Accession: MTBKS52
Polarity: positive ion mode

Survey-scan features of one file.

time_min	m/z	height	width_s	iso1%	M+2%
13.63	141.960	2.3e1	5	-	-
13.63	145.955	1.9e1	5	-	-
13.63	111.979	1.3e1	3	-	-
13.63	101.507	1.3e1	5	-	-
13.64	537.190	2.1e1	4	-	-
13.64	965.542	1.6e1	6	-	-
13.65	125.972	1.2e1	5	-	-
13.66	302.975	3.5e1	7	-	-
13.66	290.612	2.6e1	4	-	-
13.66	223.985	1.6e1	2	-	-
13.66	300.974	1.2e1	2	-	-
13.67	966.555	1.2e1	5	53	-
13.67	685.130	1.0e1	5	-	-
13.67	271.095	2.5e1	7	-	-
13.68	448.262	2.4e1	5	-	-
13.68	543.186	1.0e1	5	-	-
13.69	641.124	1.6e1	4	-	-
13.69	156.989	1.5e1	4	-	-
13.69	100.957	9.1e0	5	-	-
13.70	186.982	3.1e1	9	-	-
13.70	511.220	1.0e1	4	-	-
13.71	145.956	2.0e1	3	-	-
13.71	141.957	1.9e1	4	-	-
13.72	795.535	1.1e1	5	-	-
13.72	113.965	2.4e1	13	-	-
13.72	341.366	1.0e1	3	-	-
13.73	182.967	4.3e1	8	-	-
13.74	245.880	1.2e1	4	-	-
13.75	117.962	1.6e1	10	-	-
13.76	165.989	2.4e1	10	-	-
13.77	241.890	2.2e1	6	-	-
13.77	284.906	2.0e1	5	-	-
13.78	883.598	9.1e0	4	-	-
13.79	137.966	1.3e1	5	-	-
13.80	340.356	2.5e1	8	-	-
13.80	156.991	1.4e1	9	-	-
13.80	128.951	9.1e0	4	-	-
13.81	113.963	2.0e1	3	-	-
13.81	101.070	1.7e1	20	-	-
13.83	101.010	1.0e1	26	-	-
13.84	186.980	3.7e1	27	-	-
13.84	158.962	1.7e1	12	-	-
13.85	153.958	9.6e0	6	-	-
13.87	140.997	4.3e1	32	-	-
13.87	141.984	3.8e1	5	-	-
13.88	223.991	2.6e1	7	-	-
13.88	149.025	1.3e1	3	-	-
13.88	100.965	9.1e0	2	-	-
13.89	153.954	1.1e1	4	-	-
13.91	145.959	3.3e1	4	-	-
13.91	101.009	1.0e1	10	-	-
13.92	137.962	1.1e1	8	-	-
13.93	182.966	3.1e1	12	-	-
13.93	101.507	1.2e1	10	-	-
13.93	293.883	1.1e1	5	-	-
13.94	243.885	4.6e1	25	-	-
13.94	128.953	1.0e1	5	-	-
13.95	141.986	4.1e1	5	-	-
13.95	145.954	2.3e1	8	-	-
13.95	337.283	1.2e1	4	-	-
13.97	156.993	1.2e1	7	-	-
13.99	588.537	1.0e1	4	-	-
14.00	241.889	2.0e1	7	-	-
14.00	145.959	2.6e1	8	-	-
14.00	284.914	2.5e1	18	-	-
14.00	301.149	1.0e1	2	-	-
14.00	552.534	1.0e1	3	-	-
14.01	165.990	1.9e1	7	-	-
14.01	241.882	1.9e1	10	-	-
14.01	286.912	1.5e1	4	-	-
14.01	113.963	1.5e1	14	-	-
14.02	114.015	1.2e1	11	-	-
14.04	102.128	1.1e1	5	-	-
14.04	117.963	1.0e1	6	-	-
14.05	156.989	1.3e1	5	-	-
14.05	183.964	1.1e1	5	-	-
14.07	115.966	3.7e1	74	-	-
14.07	158.962	2.2e1	5	-	-
14.08	101.071	2.2e1	17	-	-
14.08	142.991	2.0e1	9	-	-
14.08	487.358	1.6e1	6	-	-
14.10	241.893	2.1e1	4	-	-
14.10	452.412	1.3e1	6	-	-
14.10	167.995	1.0e1	4	-	-
14.11	399.305	1.6e1	6	-	-
14.11	443.341	1.2e1	4	-	-
14.11	125.970	1.0e1	11	-	-
14.11	145.955	2.6e1	9	-	-
14.12	117.960	1.2e1	8	-	-
14.13	141.984	4.2e1	11	-	-
14.15	142.986	1.9e1	2	-	-
14.15	352.328	1.3e1	4	-	-
14.15	144.981	1.1e1	3	-	-
14.16	286.903	1.4e1	11	-	-
14.16	582.592	9.1e0	2	-	-
14.17	101.008	1.1e1	3	-	-
14.18	182.967	2.7e1	4	-	-
14.19	335.154	3.7e1	3	-	-
14.19	165.987	1.8e1	3	-	-
14.19	125.968	1.5e1	6	-	-
14.20	101.071	1.9e1	8	-	-
14.21	146.982	9.1e0	4	-	-
14.21	663.467	1.1e1	4	-	-
14.21	632.611	1.0e1	3	-	-
14.22	114.014	1.4e1	7	-	-
14.22	167.991	1.1e1	5	-	-
14.23	141.983	5.0e1	14	-	-
14.23	142.991	2.1e1	7	-	-
14.23	156.990	1.2e1	5	-	-
14.24	144.985	1.7e1	7	-	-
14.26	256.921	1.4e1	4	-	-
14.27	632.625	1.1e1	3	-	-
14.27	158.962	1.7e1	16	-	-
14.28	140.998	4.1e1	9	-	-
14.28	141.960	2.6e1	12	-	-
14.28	223.991	2.2e1	5	-	-
14.28	286.916	1.6e1	3	-	-
14.29	552.548	1.4e1	7	-	-
14.29	313.902	1.2e1	3	-	-
14.29	137.968	1.1e1	3	-	-
14.30	284.914	2.7e1	20	-	-
14.31	531.397	2.0e1	5	-	-
14.32	178.989	1.0e1	5	-	-
14.32	492.446	1.1e1	5	-	-
14.33	399.306	1.1e1	3	-	-
14.33	646.650	9.1e0	4	-	-
14.34	183.958	9.1e0	3	-	-
14.35	100.012	2.3e1	23	-	-
14.35	355.284	1.8e1	6	-	-
14.36	165.991	2.7e1	17	-	-
14.36	223.984	1.7e1	4	-	-
14.37	487.357	1.7e1	7	-	-
14.37	101.069	1.3e1	5	-	-
14.38	243.886	5.2e1	19	-	-
14.38	245.880	2.8e1	9	-	-
14.38	620.604	1.0e1	5	-	-
14.38	582.587	9.1e0	4	-	-
14.39	223.992	2.2e1	5	-	-
14.39	550.539	1.3e1	5	-	-
14.41	115.964	2.3e1	5	-	-
14.41	505.259	1.0e1	3	-	-
14.41	715.207	9.1e0	4	-	-
14.42	101.507	1.8e1	22	-	-
14.43	422.380	1.4e1	5	-	-
14.43	256.916	2.0e1	5	-	-
14.43	156.988	1.4e1	5	-	-
14.43	422.392	1.4e1	5	-	-
14.43	313.901	9.1e0	6	-	-
14.44	186.980	3.4e1	5	-	-
14.45	452.416	1.5e1	4	-	-
14.45	100.954	1.0e1	6	-	-
14.45	448.269	9.1e0	6	-	-
14.45	630.601	9.1e0	5	-	-
14.46	244.891	1.5e1	9	-	-
14.46	562.537	1.3e1	6	-	-
14.46	538.545	1.3e1	10	-	-
14.46	632.610	1.1e1	4	-	-
14.47	492.459	1.7e1	6	-	-
14.47	620.618	1.3e1	5	-	-
14.47	646.606	1.1e1	4	-	-
14.47	658.622	1.0e1	4	-	-
14.48	113.963	1.6e1	5	-	-
14.48	140.959	1.2e1	5	-	-
14.48	466.261	1.2e1	6	-	-
14.49	100.959	1.2e1	4	-	-
14.49	521.488	9.1e0	3	-	-
14.49	506.262	9.3e0	4	-	-
14.50	223.996	2.1e1	6	-	-
14.50	492.452	1.3e1	2	-	-
14.51	632.618	1.2e1	7	-	-
14.52	101.070	2.4e1	11	-	-
14.54	618.599	1.4e1	10	-	-
14.54	138.982	1.3e1	4	-	-
14.54	522.501	1.1e1	2	-	-
14.54	165.994	2.0e1	5	-	-
14.54	608.615	1.7e1	6	-	-
14.54	452.425	1.6e1	8	-	-
14.54	158.963	1.4e1	4	-	-
14.54	592.573	1.2e1	6	-	-
14.54	662.658	1.0e1	5	-	-
14.54	576.563	9.2e0	5	-	-
14.55	496.482	1.4e1	7	-	-
14.56	270.100	2.0e1	7	-	-
14.56	554.558	1.5e1	8	-	-
14.56	620.619	1.4e1	4	-	-
14.56	580.577	1.3e1	4	-	-
14.56	590.571	1.2e1	6	-	-
14.56	312.268	1.1e1	7	-	-
14.56	690.689	9.1e0	4	-	-
14.56	182.189	9.1e0	3	-	-
14.57	182.966	3.3e1	22	-	-
14.57	284.918	3.3e1	3	-	-
14.57	524.516	1.8e1	2	-	-
14.57	102.125	9.5e0	4	-	-
14.58	311.254	3.0e1	4	-	-
14.58	483.265	1.0e1	4	-	-
14.59	186.984	4.0e1	9	-	-
14.59	245.878	3.3e1	9	-	-
14.60	520.498	1.8e1	3	-	-
14.60	101.010	1.7e1	41	-	-
